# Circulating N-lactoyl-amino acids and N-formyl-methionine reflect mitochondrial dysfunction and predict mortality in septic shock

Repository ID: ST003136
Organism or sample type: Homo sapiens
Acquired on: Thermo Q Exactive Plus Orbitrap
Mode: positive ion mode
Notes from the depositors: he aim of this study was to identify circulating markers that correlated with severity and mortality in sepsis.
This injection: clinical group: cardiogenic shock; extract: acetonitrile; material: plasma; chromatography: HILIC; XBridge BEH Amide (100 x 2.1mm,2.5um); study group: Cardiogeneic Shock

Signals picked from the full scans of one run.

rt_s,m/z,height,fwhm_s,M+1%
419,527.158,7.3e4,6,-
419,403.007,6.9e4,43,-
419,339.126,5.9e4,8,-
419,360.047,4.7e4,23,-
419,281.048,4.6e4,40,-
419,262.081,3.9e4,13,-
419,316.068,3.9e4,14,-
419,112.087,3.7e4,28,-
419,543.132,3.4e4,5,-
420,198.085,1.1e5,24,-
420,332.193,7.7e4,6,-
420,157.074,6.3e4,29,-
420,111.075,5.8e4,26,-
420,239.139,4.6e4,8,-
420,123.085,3.7e4,70,-
422,247.140,1.4e5,8,-
422,156.070,3.5e4,30,-
424,291.155,4.4e5,8,13
424,147.113,2.7e5,28,9
424,297.175,1.9e5,6,-
424,84.081,1.1e5,12,-
424,314.182,7.5e4,9,-
424,255.047,6.9e4,17,-
424,219.134,6.1e4,9,-
424,119.082,5.3e4,36,-
424,155.043,4.5e4,24,-
424,255.134,4.4e4,10,-
424,151.048,3.9e4,30,-
424,199.069,3.8e4,21,-
424,273.144,3.7e4,11,-
424,246.145,3.4e4,5,-
424,189.123,3.4e4,11,-
424,248.152,3.2e4,5,-
425,110.071,9.1e5,36,-
425,122.081,7.9e5,70,-
425,278.987,7.0e5,10,7
425,284.995,3.9e5,17,6
425,157.080,3.3e5,32,-
425,169.058,2.1e5,35,-
425,306.977,1.9e5,27,-
425,359.124,1.1e5,68,-
425,214.059,8.7e4,22,-
425,430.161,6.5e4,65,-
425,203.053,4.6e4,39,-
425,571.069,4.3e4,9,-
425,394.193,4.2e4,5,-
425,151.983,4.1e4,13,-
425,255.181,4.1e4,12,-
425,593.050,3.7e4,10,-
425,156.084,3.6e4,19,-
425,277.029,3.6e4,16,-
425,577.086,3.6e4,12,-
425,386.124,3.3e4,66,-
426,178.059,1.7e5,42,-
426,185.032,1.2e5,22,-
426,196.010,7.3e4,21,-
426,300.969,6.7e4,17,-
426,322.951,5.4e4,12,-
426,346.969,5.2e4,22,-
426,446.135,4.1e4,42,-
426,599.068,3.9e4,12,-
426,177.999,3.5e4,17,-
426,297.022,3.3e4,35,-
427,194.033,5.6e4,32,-
430,225.123,6.5e5,8,10
430,233.150,4.3e5,8,11
430,211.108,8.8e4,8,-
430,144.102,5.3e4,14,-
431,226.116,2.6e5,10,-
431,242.090,1.9e5,10,9
431,204.134,1.3e5,12,-
431,375.098,6.8e4,59,-
431,239.001,3.9e4,59,-
433,302.135,1.7e5,16,14
435,370.073,4.3e4,16,-
435,298.137,3.3e4,10,-
441,184.073,3.1e5,17,5
441,206.055,3.9e4,17,-
441,232.141,3.7e4,9,-
442,304.161,5.1e5,9,13
442,164.921,1.1e5,69,-
442,259.140,4.9e4,20,-
442,180.894,3.6e4,71,-
445,279.155,8.4e4,11,-
445,290.146,4.7e4,11,-
445,266.923,3.4e4,51,-
445,288.167,3.3e4,11,-
446,144.927,6.3e5,67,-
446,168.946,1.8e5,63,-
446,234.918,1.8e5,62,-
446,226.988,7.5e4,64,-
447,276.155,1.3e5,9,-
447,262.140,4.7e4,12,-
448,274.910,6.8e4,54,-
448,184.108,5.6e4,16,-
450,250.949,6.4e4,63,-
450,146.926,4.9e4,62,-
451,184.920,8.0e4,60,-
452,172.108,6.1e4,11,-
454,250.892,8.1e4,64,-
454,155.129,3.7e4,11,-
454,188.115,3.1e4,8,-
455,164.074,3.7e5,16,8
455,204.148,2.4e5,11,-
455,158.129,1.2e5,12,-
455,160.901,7.9e4,65,-
455,225.132,3.4e4,11,-
456,78.956,6.9e4,73,-
458,399.144,1.7e5,20,16
458,258.980,5.1e4,66,-
459,142.939,6.4e4,71,-
459,316.921,3.1e4,50,-
463,216.146,6.4e4,8,-
463,186.995,4.1e4,71,-
466,186.912,1.6e5,49,-
467,180.904,1.6e5,47,-
470,228.145,7.9e4,13,-
471,174.124,5.9e5,11,-
471,142.948,5.7e5,43,-
471,164.930,5.5e5,45,-
471,236.998,1.2e5,70,-
471,220.925,1.1e5,30,-
471,175.144,7.7e4,9,-
471,361.020,7.3e4,55,-
471,284.889,6.1e4,28,-
471,242.907,5.9e4,37,-
471,202.886,5.4e4,51,-
471,457.021,4.5e4,45,-
471,279.686,3.8e4,17,48
471,268.915,3.8e4,51,-
472,262.907,9.4e4,37,-
472,389.973,8.2e4,62,-
472,226.904,7.1e4,49,-
472,289.150,6.6e4,12,-
472,246.933,3.9e4,43,-
474,221.149,7.0e4,8,-
475,214.032,3.5e4,73,-
476,204.134,5.3e4,8,-
478,190.131,1.0e5,9,-
479,70.065,2.3e5,4,-
479,144.113,1.9e5,10,-
480,158.092,6.0e5,5,-
480,99.067,6.4e4,80,-
480,211.117,5.6e4,10,-
481,75.055,3.5e5,77,4
481,157.108,1.2e5,6,-
481,241.064,9.9e4,7,-
481,175.103,7.8e4,6,-
481,325.047,6.6e4,7,-
481,253.096,4.7e4,22,-
481,520.120,4.4e4,11,-
481,542.102,4.4e4,7,-
481,87.046,3.4e4,24,-
483,219.083,8.5e5,9,7
483,147.113,6.7e5,4,-
483,88.076,6.3e5,79,-
483,213.075,3.3e5,15,10
483,177.061,2.9e5,22,-
483,175.131,2.2e5,17,-
483,235.057,2.1e5,10,-
483,175.195,1.7e5,7,-
483,173.103,7.9e4,16,-
483,217.053,7.7e4,9,-
483,141.113,7.1e4,10,-
483,175.138,6.2e4,19,-
483,415.176,6.1e4,7,-
483,175.084,5.7e4,14,-
483,489.191,5.6e4,11,-
483,259.075,5.6e4,6,-
483,301.086,5.0e4,6,-
483,257.039,4.8e4,6,-
483,373.154,4.4e4,6,-
483,297.020,4.2e4,7,-
483,193.035,4.0e4,17,-
483,513.151,4.0e4,9,-
483,341.021,3.4e4,5,-
483,535.132,3.2e4,5,-
484,112.087,4.4e5,12,-
484,84.081,3.8e5,4,-
484,145.108,3.7e5,11,-
484,118.123,3.4e5,83,-
484,175.104,1.8e5,14,-
484,175.136,1.4e5,11,-
484,179.090,1.4e5,10,-
484,129.113,1.2e5,10,-
484,148.108,1.2e5,9,-
484,177.126,1.1e5,15,-
484,393.194,9.8e4,7,-
484,491.169,5.5e4,7,-
484,116.082,5.0e4,15,-
484,511.173,4.5e4,10,-
484,180.074,3.6e4,14,-
484,128.095,3.1e4,11,-
484,198.097,3.1e4,7,-
485,349.230,8.7e5,10,13
485,158.092,8.7e5,15,-
485,175.125,6.5e5,17,-
485,371.212,3.3e5,9,11
485,157.108,1.5e5,12,-
485,295.077,1.1e5,7,-
